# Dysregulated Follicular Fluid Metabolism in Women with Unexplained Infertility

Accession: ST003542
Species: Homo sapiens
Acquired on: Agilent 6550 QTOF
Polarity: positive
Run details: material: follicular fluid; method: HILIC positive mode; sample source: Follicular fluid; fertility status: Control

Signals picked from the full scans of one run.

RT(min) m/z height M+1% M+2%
20.65 221.0199 2.6e3 - -
20.65 573.4637 1.8e3 - -
20.65 104.9989 1.7e3 - -
20.74 234.2046 2.1e3 - -
20.74 244.1139 1.8e3 - -
20.74 180.0790 1.7e3 - -
20.80 597.5909 2.5e3 - -
20.80 271.1732 1.8e3 - -
20.80 241.2011 1.8e3 - -
20.80 766.6811 1.7e3 - -
20.80 849.7646 1.7e3 - -
20.87 387.3077 2.0e3 - -
20.87 736.5358 2.0e3 - -
20.87 652.6481 2.0e3 - -
20.87 740.6622 1.7e3 - -
20.87 273.1601 1.6e3 - -
20.93 475.2669 1.7e3 - -
21.02 859.2536 3.2e3 - -
21.02 336.0985 2.7e3 - -
21.02 295.2467 1.8e3 - -
21.08 309.0377 9.7e3 - -
21.08 310.9229 9.6e3 - -
21.08 279.0165 6.8e3 - -
21.08 114.0904 5.1e3 - -
21.08 776.5662 2.1e3 - -
21.08 217.0485 2.1e3 - -
21.08 288.2872 2.1e3 - -
21.08 352.3178 1.9e3 - -
21.15 672.5221 2.3e3 - -
21.15 688.5147 2.1e3 - -
21.21 184.1422 2.0e3 - -
21.21 557.4398 1.9e3 - -
21.21 260.0940 1.7e3 - -
21.29 429.3152 3.8e3 - -
21.29 407.2277 2.6e3 - -
21.29 523.2885 2.1e3 - -
21.29 272.1827 1.9e3 - -
21.29 445.2849 1.8e3 - -
21.29 139.0854 1.6e3 - -
21.43 202.2256 8.5e3 - -
21.43 311.1246 6.1e3 - -
21.43 455.1149 2.0e3 - -
21.43 652.4059 1.9e3 - -
21.48 371.1603 4.7e3 - -
21.48 872.7603 1.6e3 - -
21.57 182.1272 1.9e3 - -
21.63 357.1452 5.7e3 - -
21.63 169.1431 2.8e3 - -
21.63 373.1198 2.1e3 - -
21.63 295.2470 1.9e3 - -
21.63 253.0314 1.7e3 - -
21.71 688.5145 1.7e3 - -
21.86 385.1768 3.7e3 - -
21.86 606.4708 2.4e3 - -
21.86 666.4593 1.9e3 - -
21.86 317.2121 1.8e3 - -
21.86 440.2508 1.6e3 - -
21.91 119.0588 2.0e3 - -
21.91 450.2364 1.9e3 - -
21.91 150.0260 1.8e3 - -
22.05 297.2378 2.0e3 - -
22.13 836.7596 1.6e3 - -
22.27 339.2068 2.6e3 - -
22.33 311.2151 2.3e3 - -
22.33 309.1794 2.0e3 - -
22.33 288.2870 1.7e3 - -
22.33 323.2140 1.7e3 - -
22.42 144.1094 2.3e3 - -
22.42 394.3479 2.1e3 - -
22.61 383.2318 1.9e3 - -
22.61 551.3227 1.8e3 - -
